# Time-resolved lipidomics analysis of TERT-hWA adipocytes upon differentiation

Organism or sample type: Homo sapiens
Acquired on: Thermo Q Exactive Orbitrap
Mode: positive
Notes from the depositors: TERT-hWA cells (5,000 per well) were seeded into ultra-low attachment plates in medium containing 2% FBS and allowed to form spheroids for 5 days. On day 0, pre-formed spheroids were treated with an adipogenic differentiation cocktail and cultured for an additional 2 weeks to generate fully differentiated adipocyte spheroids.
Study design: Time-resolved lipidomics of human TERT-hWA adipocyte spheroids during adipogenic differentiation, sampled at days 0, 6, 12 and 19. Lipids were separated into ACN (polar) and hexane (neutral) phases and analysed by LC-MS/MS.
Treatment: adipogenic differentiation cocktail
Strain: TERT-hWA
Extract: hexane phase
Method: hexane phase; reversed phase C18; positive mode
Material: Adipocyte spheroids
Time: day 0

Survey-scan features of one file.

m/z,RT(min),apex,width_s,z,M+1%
698.7922,11.98,4.9e4,67,-,-
478.1788,11.98,4.7e4,134,-,-
296.2436,11.98,4.3e4,62,-,-
631.8098,11.98,3.8e4,51,-,-
297.1686,11.98,3.7e4,83,-,-
381.1890,11.98,3.5e4,37,-,-
280.8380,11.98,3.3e4,19,-,-
672.5252,11.98,3.2e4,35,-,-
712.2349,12.03,1.0e5,13,-,-
646.5211,12.03,1.0e5,11,-,-
713.2354,12.03,8.0e4,11,-,-
954.7563,12.03,4.6e4,94,-,-
674.7755,12.03,4.6e4,45,-,-
432.9191,12.03,3.5e4,21,-,-
844.7917,12.03,3.3e4,16,-,-
319.2846,12.03,3.2e4,35,-,-
665.5126,12.07,1.0e5,19,-,-
820.7792,12.07,5.7e4,107,-,-
393.2880,12.07,4.2e4,43,-,-
560.4217,12.07,4.2e4,13,-,-
316.1756,12.07,3.8e4,62,-,-
1146.3284,12.12,1.2e5,13,1,109
763.5269,12.12,7.7e4,11,-,-
1032.7740,12.12,4.1e4,61,-,-
536.8788,12.12,3.7e4,53,-,-
1117.7487,12.16,9.3e4,11,-,-
446.8883,12.16,6.9e4,399,-,-
474.4888,12.16,6.1e4,16,-,-
574.4844,12.16,6.0e4,11,-,-
364.2336,12.16,4.9e4,51,-,-
702.5373,12.16,4.4e4,40,-,-
329.2301,12.16,3.7e4,45,-,-
326.2689,12.16,3.6e4,56,-,-
563.4659,12.21,9.1e4,21,-,-
363.9301,12.21,6.8e4,447,-,-
276.1810,12.21,3.4e4,54,-,-
659.4105,12.25,7.5e4,11,-,-
297.1314,12.25,3.6e4,35,-,-
273.1389,12.25,3.5e4,29,-,-
760.5318,12.29,5.8e4,11,-,-
312.2528,12.29,4.5e4,115,-,-
335.1748,12.29,3.4e4,45,-,-
641.5126,12.34,2.0e5,16,1,42
636.5571,12.34,1.8e5,13,1,34
590.3975,12.34,7.7e4,354,-,-
352.1030,12.34,4.9e4,115,-,-
311.1844,12.34,3.5e4,96,-,-
534.4893,12.38,1.3e5,13,-,-
490.4021,12.38,7.8e4,11,-,-
622.5417,12.38,5.6e4,11,-,-
284.1862,12.38,4.7e4,91,-,-
359.2541,12.38,4.5e4,99,-,-
615.4969,12.43,1.4e5,24,1,39
589.4813,12.43,7.3e4,29,-,-
677.3666,12.43,6.7e4,13,-,-
549.4304,12.43,5.4e4,19,-,-
409.2723,12.43,4.8e4,64,-,-
544.4750,12.43,4.4e4,16,-,-
381.1890,12.43,4.2e4,59,-,-
332.9995,12.43,3.9e4,101,-,-
317.1153,12.47,1.5e5,126,-,-
551.3896,12.47,7.9e4,13,-,-
271.0331,12.47,6.2e4,115,-,-
574.5414,12.47,5.0e4,11,-,-
431.2381,12.47,4.6e4,107,-,-
476.9058,12.47,3.8e4,101,-,-
334.3318,12.52,8.1e4,565,-,-
399.2505,12.52,3.9e4,43,-,-
258.2069,12.52,3.9e4,24,-,-
694.5626,12.56,2.0e5,13,1,43
553.4605,12.56,1.9e5,13,1,40
545.4575,12.56,1.3e5,13,-,-
687.4634,12.56,8.1e4,11,-,-
444.2875,12.56,3.1e4,29,-,-
792.5572,12.60,6.4e4,16,-,-
325.1626,12.60,5.6e4,120,-,-
406.3298,12.60,3.4e4,32,-,-
372.1364,12.65,1.7e5,445,-,-
359.2052,12.65,1.6e5,373,-,-
797.5126,12.65,5.9e4,19,-,-
283.1156,12.65,4.4e4,43,-,-
390.2491,12.65,3.7e4,38,-,-
766.7795,12.65,3.7e4,19,-,-
309.2040,12.69,8.3e4,281,-,-
290.1964,12.69,7.3e4,120,-,-
341.1575,12.69,6.4e4,118,-,-
820.5884,12.69,5.0e4,46,-,-
546.5470,12.69,4.2e4,13,-,-
317.1361,12.69,4.1e4,43,-,-
252.2172,12.74,5.2e4,120,-,-
327.3819,12.74,4.9e4,102,-,-
369.1890,12.74,4.7e4,126,-,-
253.1422,12.74,4.6e4,123,-,-
455.3141,12.74,4.5e4,115,-,-
265.1426,12.74,3.8e4,101,-,-
294.2643,12.74,3.4e4,14,-,-
740.7666,12.74,3.1e4,19,-,-
1000.8183,12.78,1.1e5,11,-,-
983.2599,12.78,1.0e5,11,-,-
982.2588,12.78,8.2e4,14,-,-
